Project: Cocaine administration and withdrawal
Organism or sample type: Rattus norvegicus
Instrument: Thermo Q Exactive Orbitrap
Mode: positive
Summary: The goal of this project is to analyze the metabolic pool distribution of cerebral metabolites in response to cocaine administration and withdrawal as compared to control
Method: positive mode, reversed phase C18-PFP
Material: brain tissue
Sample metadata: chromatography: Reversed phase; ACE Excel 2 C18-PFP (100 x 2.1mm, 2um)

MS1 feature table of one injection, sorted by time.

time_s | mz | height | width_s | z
224 | 407.0 | 7.6e4 | 2 | -
224 | 430.9 | 6.6e4 | 3 | -
224 | 409.0 | 6.2e4 | 2 | -
224 | 290.0 | 6.1e4 | 3 | -
224 | 363.2 | 5.8e4 | 2 | -
224 | 828.5 | 5.8e4 | 2 | 1
224 | 321.1 | 5.6e4 | 2 | -
224 | 449.1 | 4.3e4 | 2 | -
224 | 320.2 | 3.9e4 | 2 | -
224 | 414.2 | 3.9e4 | 2 | -
224 | 727.3 | 3.9e4 | 4 | 1
224 | 429.3 | 3.8e4 | 4 | -
224 | 426.0 | 3.8e4 | 2 | -
224 | 432.1 | 3.7e4 | 3 | -
224 | 408.0 | 3.6e4 | 2 | -
224 | 410.1 | 3.5e4 | 2 | -
224 | 475.8 | 3.4e4 | 4 | -
224 | 394.1 | 3.4e4 | 4 | -
224 | 297.2 | 3.3e4 | 4 | -
224 | 387.2 | 3.3e4 | 3 | -
224 | 411.1 | 3.2e4 | 2 | -
225 | 406.1 | 5.0e4 | 2 | -
225 | 362.3 | 4.7e4 | 2 | -
225 | 562.2 | 4.2e4 | 5 | -
225 | 563.2 | 4.0e4 | 2 | -
225 | 121.2 | 3.9e4 | 9 | -
225 | 377.1 | 1.4e5 | 2 | -
225 | 361.2 | 1.0e5 | 3 | -
225 | 360.2 | 7.0e4 | 3 | -
225 | 345.2 | 4.5e4 | 3 | -
225 | 346.2 | 4.3e4 | 2 | -
226 | 376.1 | 1.1e5 | 2 | -
226 | 916.3 | 9.9e4 | 2 | -
226 | 916.6 | 1.1e5 | 5 | 1
226 | 375.1 | 4.9e4 | 3 | -
226 | 584.3 | 4.4e4 | 5 | -
226 | 276.2 | 4.3e4 | 2 | -
226 | 831.8 | 3.2e4 | 2 | -
227 | 874.3 | 1.3e5 | 2 | -
227 | 103.2 | 7.1e4 | 134 | -
227 | 438.3 | 6.8e4 | 2 | 1
227 | 504.4 | 4.8e4 | 3 | -
227 | 872.4 | 3.9e4 | 6 | 1
227 | 917.2 | 3.2e4 | 4 | 1
227 | 275.3 | 4.0e4 | 3 | -
227 | 585.1 | 3.9e4 | 3 | -
228 | 584.6 | 7.1e4 | 4 | -
228 | 428.3 | 4.6e4 | 2 | -
228 | 907.4 | 3.2e4 | 2 | -
228 | 436.9 | 8.1e4 | 3 | -
228 | 946.9 | 3.6e4 | 2 | -
228 | 897.1 | 4.1e4 | 3 | -
228 | 89.2 | 3.9e4 | 7 | -
228 | 893.2 | 3.4e4 | 2 | -
229 | 888.3 | 5.4e4 | 3 | -
229 | 897.7 | 4.7e4 | 3 | -
229 | 850.5 | 4.2e4 | 2 | 1
229 | 939.8 | 3.3e4 | 2 | -
229 | 883.4 | 8.9e4 | 2 | 1
229 | 871.3 | 7.3e4 | 2 | -
229 | 436.2 | 3.7e4 | 2 | -
229 | 889.7 | 3.4e4 | 4 | -
229 | 606.5 | 6.0e4 | 4 | -
229 | 526.4 | 3.9e4 | 2 | -
229 | 265.1 | 3.6e4 | 3 | -
229 | 848.1 | 3.2e4 | 3 | -
230 | 340.9 | 1.5e5 | 2 | 1
230 | 460.4 | 5.4e4 | 2 | -
230 | 193.2 | 4.0e4 | 4 | -
230 | 890.4 | 3.4e4 | 5 | -
230 | 228.1 | 1.1e5 | 2 | -
230 | 875.3 | 7.5e4 | 3 | 1
230 | 859.0 | 7.5e4 | 2 | -
230 | 165.1 | 7.3e4 | 4 | -
230 | 458.7 | 7.0e4 | 2 | -
230 | 871.6 | 3.8e4 | 6 | -
231 | 211.1 | 5.9e4 | 4 | -
231 | 315.0 | 5.4e4 | 4 | -
231 | 929.9 | 5.0e4 | 5 | -
231 | 459.5 | 4.8e4 | 2 | -
231 | 194.2 | 4.3e4 | 22 | -
231 | 450.4 | 4.0e4 | 3 | 1
231 | 744.2 | 3.9e4 | 3 | -
231 | 916.4 | 3.9e4 | 3 | -
231 | 233.1 | 3.9e4 | 4 | -
231 | 930.4 | 3.7e4 | 5 | 1
231 | 230.1 | 3.6e4 | 5 | -
231 | 229.2 | 3.3e4 | 2 | -
231 | 887.6 | 3.3e4 | 5 | -
231 | 386.2 | 3.1e4 | 2 | -
231 | 952.8 | 9.0e4 | 2 | -
231 | 351.1 | 4.1e4 | 3 | -
231 | 340.4 | 3.8e4 | 4 | -
231 | 780.3 | 3.8e4 | 2 | -
231 | 857.5 | 1.2e5 | 2 | -
231 | 779.6 | 1.2e5 | 2 | -
231 | 316.2 | 4.3e4 | 2 | -
232 | 714.8 | 1.3e5 | 2 | 1
232 | 317.3 | 7.0e4 | 5 | -
232 | 333.2 | 6.6e4 | 2 | -
232 | 899.1 | 4.3e4 | 3 | -
232 | 548.5 | 4.1e4 | 3 | -
232 | 631.3 | 3.6e4 | 2 | -
232 | 455.4 | 3.2e4 | 4 | -
232 | 206.1 | 1.3e5 | 2 | -
232 | 189.1 | 6.2e4 | 2 | -
232 | 659.8 | 6.1e4 | 4 | -
233 | 482.4 | 5.5e4 | 2 | -
233 | 927.6 | 5.1e4 | 2 | 1
233 | 157.2 | 4.0e4 | 5 | -
233 | 480.7 | 9.9e4 | 2 | -
233 | 402.1 | 5.3e4 | 3 | -
233 | 472.2 | 5.3e4 | 2 | 1
233 | 403.1 | 4.8e4 | 2 | -
233 | 716.8 | 3.9e4 | 2 | -
233 | 921.4 | 3.2e4 | 2 | -
233 | 418.2 | 3.1e4 | 3 | -
234 | 626.0 | 1.5e5 | 2 | -
234 | 303.2 | 1.3e5 | 2 | 1
234 | 627.1 | 1.3e5 | 2 | 1
234 | 324.3 | 1.1e5 | 3 | -
234 | 352.1 | 1.0e5 | 3 | 1
234 | 334.3 | 9.8e4 | 3 | -
234 | 391.1 | 6.4e4 | 3 | -
234 | 325.3 | 6.2e4 | 3 | -
234 | 725.1 | 5.9e4 | 4 | -
234 | 621.8 | 5.7e4 | 2 | 1
234 | 634.8 | 5.4e4 | 3 | -
234 | 404.1 | 5.2e4 | 3 | -
234 | 928.0 | 4.9e4 | 3 | -
234 | 923.9 | 4.5e4 | 2 | 1
234 | 926.6 | 4.5e4 | 2 | -
234 | 620.9 | 4.3e4 | 2 | -
234 | 650.6 | 4.2e4 | 5 | 1
234 | 657.1 | 4.0e4 | 5 | 1
234 | 134.2 | 4.0e4 | 3 | -
234 | 414.2 | 3.9e4 | 3 | -
234 | 623.8 | 3.7e4 | 3 | -
234 | 922.9 | 3.6e4 | 3 | -
234 | 967.3 | 3.5e4 | 3 | 1
234 | 412.2 | 3.5e4 | 3 | -
234 | 656.1 | 3.5e4 | 2 | -
234 | 411.2 | 3.4e4 | 3 | -
234 | 415.2 | 3.3e4 | 3 | -
234 | 387.2 | 3.2e4 | 3 | -
234 | 390.4 | 3.1e4 | 5 | -
234 | 401.1 | 6.6e4 | 3 | -
234 | 410.1 | 5.6e4 | 3 | -
234 | 735.4 | 3.7e4 | 3 | -
234 | 392.1 | 3.7e4 | 3 | -
234 | 922.5 | 3.6e4 | 5 | -
234 | 413.2 | 3.5e4 | 2 | -
234 | 299.3 | 3.2e4 | 3 | -
234 | 981.2 | 4.8e4 | 3 | -
235 | 195.2 | 9.5e4 | 11 | -
235 | 222.1 | 6.0e4 | 4 | -
235 | 745.8 | 4.9e4 | 4 | -
235 | 335.2 | 3.6e4 | 5 | -
235 | 190.1 | 7.3e4 | 3 | -
235 | 454.4 | 3.6e4 | 3 | -
236 | 164.1 | 6.0e4 | 12 | -
236 | 504.3 | 4.9e4 | 4 | -
236 | 494.2 | 3.8e4 | 2 | -
236 | 503.4 | 3.2e4 | 3 | -
236 | 502.8 | 8.1e4 | 2 | -
236 | 514.0 | 4.7e4 | 2 | -
236 | 832.8 | 3.7e4 | 3 | -
236 | 972.8 | 1.0e5 | 4 | -
236 | 224.1 | 5.7e4 | 3 | -
236 | 970.5 | 4.5e4 | 9 | -
236 | 819.0 | 3.2e4 | 4 | -
237 | 306.2 | 1.3e5 | 2 | 1
237 | 972.6 | 9.7e4 | 5 | -
237 | 976.3 | 5.8e4 | 3 | 1
237 | 964.0 | 4.6e4 | 3 | -
237 | 294.1 | 8.1e4 | 3 | -
237 | 963.6 | 8.1e4 | 3 | -
237 | 975.6 | 7.0e4 | 4 | -
237 | 974.2 | 6.8e4 | 4 | -
237 | 965.3 | 6.6e4 | 3 | 1
237 | 129.2 | 6.4e4 | 5 | -
237 | 895.2 | 5.6e4 | 4 | -
237 | 968.8 | 5.4e4 | 2 | -
237 | 838.5 | 5.4e4 | 2 | -
237 | 983.2 | 4.1e4 | 2 | 1
237 | 642.0 | 3.9e4 | 3 | -
237 | 191.2 | 3.9e4 | 6 | -
237 | 802.0 | 3.3e4 | 3 | -
237 | 844.7 | 3.2e4 | 3 | 1
238 | 212.0 | 1.2e5 | 3 | -
238 | 293.0 | 1.0e5 | 3 | -
238 | 977.8 | 6.0e4 | 3 | -
238 | 971.8 | 5.6e4 | 2 | -
238 | 856.4 | 5.2e4 | 3 | -
238 | 842.0 | 4.3e4 | 5 | -
238 | 824.1 | 3.9e4 | 2 | 1
238 | 292.3 | 3.8e4 | 4 | -
238 | 810.8 | 3.7e4 | 7 | -
238 | 899.9 | 3.4e4 | 5 | -
238 | 989.4 | 3.2e4 | 4 | 1
